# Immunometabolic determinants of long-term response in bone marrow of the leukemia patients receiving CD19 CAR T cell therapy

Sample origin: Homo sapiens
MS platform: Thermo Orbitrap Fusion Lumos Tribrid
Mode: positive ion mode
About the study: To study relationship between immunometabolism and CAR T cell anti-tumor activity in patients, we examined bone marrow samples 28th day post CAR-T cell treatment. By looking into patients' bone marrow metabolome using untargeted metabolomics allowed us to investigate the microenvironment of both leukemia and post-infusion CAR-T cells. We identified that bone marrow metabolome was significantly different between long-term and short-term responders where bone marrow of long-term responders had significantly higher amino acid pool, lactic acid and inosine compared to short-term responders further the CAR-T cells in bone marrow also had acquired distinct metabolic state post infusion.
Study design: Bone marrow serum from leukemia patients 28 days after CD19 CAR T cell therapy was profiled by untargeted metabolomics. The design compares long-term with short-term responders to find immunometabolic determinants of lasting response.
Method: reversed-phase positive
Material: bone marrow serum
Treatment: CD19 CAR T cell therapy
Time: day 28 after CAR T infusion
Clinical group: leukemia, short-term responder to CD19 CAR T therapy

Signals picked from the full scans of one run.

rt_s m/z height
617 673.5279 9.3e5
617 309.1475 9.2e5
617 371.2767 9.1e5
617 327.2508 4.6e6
617 115.9640 3.2e6
617 502.3299 2.9e6
617 807.9668 2.9e6
617 184.0734 2.9e6
617 576.7594 2.3e6
617 748.0356 2.1e6
617 667.4138 2.0e6
617 1301.9014 2.0e6
617 1199.7466 1.6e6
617 692.4181 1.5e6
617 130.0842 1.2e6
617 691.4143 1.1e6
617 547.2994 9.8e5
617 952.0844 9.6e5
617 560.2991 9.3e5
617 130.0870 8.2e5
617 646.1253 8.1e5
617 706.5382 8.0e5
617 624.2626 8.0e5
618 579.4269 4.8e6
618 667.9149 4.0e6
618 766.5746 3.8e6
618 339.1578 3.8e6
618 287.6336 3.0e6
618 679.4142 2.9e6
618 100.0144 2.1e6
618 804.6042 2.1e6
618 833.5876 2.0e6
618 622.2655 2.0e6
618 577.7589 2.0e6
618 340.5945 1.6e6
618 950.6992 1.5e6
618 939.0788 1.5e6
618 483.2484 1.5e6
618 1187.7468 1.3e6
618 558.2956 1.1e6
618 836.9251 1.1e6
618 768.5529 1.0e6
618 186.9865 9.6e5
618 797.5887 8.3e5
618 280.1272 8.3e5
618 802.5369 7.8e5
619 701.5594 6.7e6
619 761.5829 4.1e6
619 675.4899 1.9e6
619 529.2880 1.1e6
619 658.5098 1.1e6
619 400.7641 1.0e6
619 337.1670 9.4e5
619 731.5422 9.3e5
619 1188.2474 8.6e5
619 818.6056 8.2e5
619 484.3664 2.0e6
619 101.0115 1.1e6
619 580.4303 1.1e6
619 810.4790 9.3e5
619 570.9134 8.8e5
620 530.3242 4.9e6
620 747.5346 3.1e6
620 652.9758 2.7e6
620 550.8154 2.2e6
620 207.0175 1.5e6
620 116.9619 5.7e6
620 766.5338 1.3e6
621 227.2008 4.3e6
621 1043.7025 2.3e6
621 268.6177 1.9e6
621 550.3159 1.9e6
621 820.5822 1.5e6
621 350.2902 1.3e6
621 528.7836 1.2e6
621 722.5030 1.2e6
621 999.6397 1.0e6
621 558.4168 9.6e5
621 528.2834 9.3e5
621 484.8680 8.3e5
622 652.4742 3.4e6
622 269.1170 2.4e6
622 339.2894 2.3e6
622 537.2277 1.5e6
622 678.4768 1.1e6
622 333.2638 9.2e5
622 536.2284 8.5e5
622 462.2988 8.3e5
622 115.9640 3.7e6
622 255.0839 2.4e6
622 634.4523 1.1e6
623 630.4607 3.4e6
623 725.5211 3.1e6
623 557.4136 2.6e6
623 798.5669 1.5e6
623 730.5941 1.1e6
623 812.6132 1.1e6
623 821.0832 1.0e6
623 626.2965 8.8e5
623 744.5538 2.0e6
623 590.4259 1.3e6
623 401.7648 9.4e5
623 506.3598 8.3e5
624 178.2895 4.8e6
624 144.9821 4.1e6
624 552.8310 1.5e6
624 546.4005 1.0e6
624 703.5082 2.8e6
624 379.2433 1.1e6
624 777.0565 1.1e6
624 801.0416 9.3e5
624 799.0693 8.8e5
624 1281.9280 7.8e5
624 479.3331 7.7e5
625 124.0869 2.9e6
625 420.2474 1.1e6
625 906.6721 1.1e6
625 403.1365 9.6e5
625 552.3313 8.8e5
626 311.6618 5.2e6
626 115.9640 3.6e6
626 320.1679 2.5e6
626 535.4002 2.1e6
626 458.3478 1.0e6
626 321.1659 8.2e5
626 762.5870 8.0e5
626 526.3772 6.6e6
626 776.5550 1.5e6
626 166.9888 1.4e6
626 553.3313 9.8e5
626 101.0115 9.5e5
626 628.2957 9.1e5
627 228.2324 4.1e6
627 608.4478 2.8e6
627 311.1626 2.8e6
627 438.2981 2.6e6
627 681.9298 1.7e6
627 122.0964 2.0e6
627 669.4284 1.1e6
628 681.4949 2.1e6
628 380.3006 9.8e5
628 860.4944 8.9e5
628 113.0167 2.5e6
628 627.2952 1.6e6
628 513.3876 1.4e6
628 420.7478 9.0e5
628 697.2369 8.1e5
629 140.9957 2.2e6
629 586.4342 2.0e6
629 792.5902 1.7e6
629 379.7425 1.0e6
629 524.3248 1.0e6
630 681.9966 1.8e6
630 208.0153 1.2e6
630 788.6082 1.0e6
630 862.6455 9.2e5
630 798.5276 8.5e5
630 269.2482 8.0e5
630 810.5943 4.7e6
630 123.0804 3.7e6
630 675.5435 2.2e6
630 112.5196 1.4e6
630 796.5850 1.3e6
630 755.0437 9.7e5
630 795.6090 7.9e5
630 786.5297 7.8e5
631 659.4819 1.7e6
631 770.5679 8.9e5
631 513.8893 7.6e5
631 644.4955 1.3e6
632 178.2893 4.4e6
632 556.4420 1.8e6
632 600.4683 1.6e6
632 751.5184 1.1e6
633 116.9619 5.6e6
633 228.2324 4.4e6
633 468.3896 2.2e6
633 540.5351 2.0e6
633 190.9988 6.8e6
633 221.6159 5.5e6
633 331.2127 4.7e6
633 442.2717 4.2e6
633 441.7719 3.0e6
633 222.1146 2.7e6
633 571.3704 2.5e6
633 211.2056 2.3e6
633 285.2425 1.8e6
633 424.3635 1.7e6
633 512.4158 1.6e6
633 722.4977 1.2e6
633 584.3775 1.1e6
633 439.7561 1.1e6
633 733.0309 1.0e6
634 559.3706 3.4e6
634 190.0009 2.7e6
634 558.8708 1.9e6
634 570.8700 1.3e6
634 191.9963 1.0e6
634 787.5317 9.9e5
635 637.4685 1.4e6
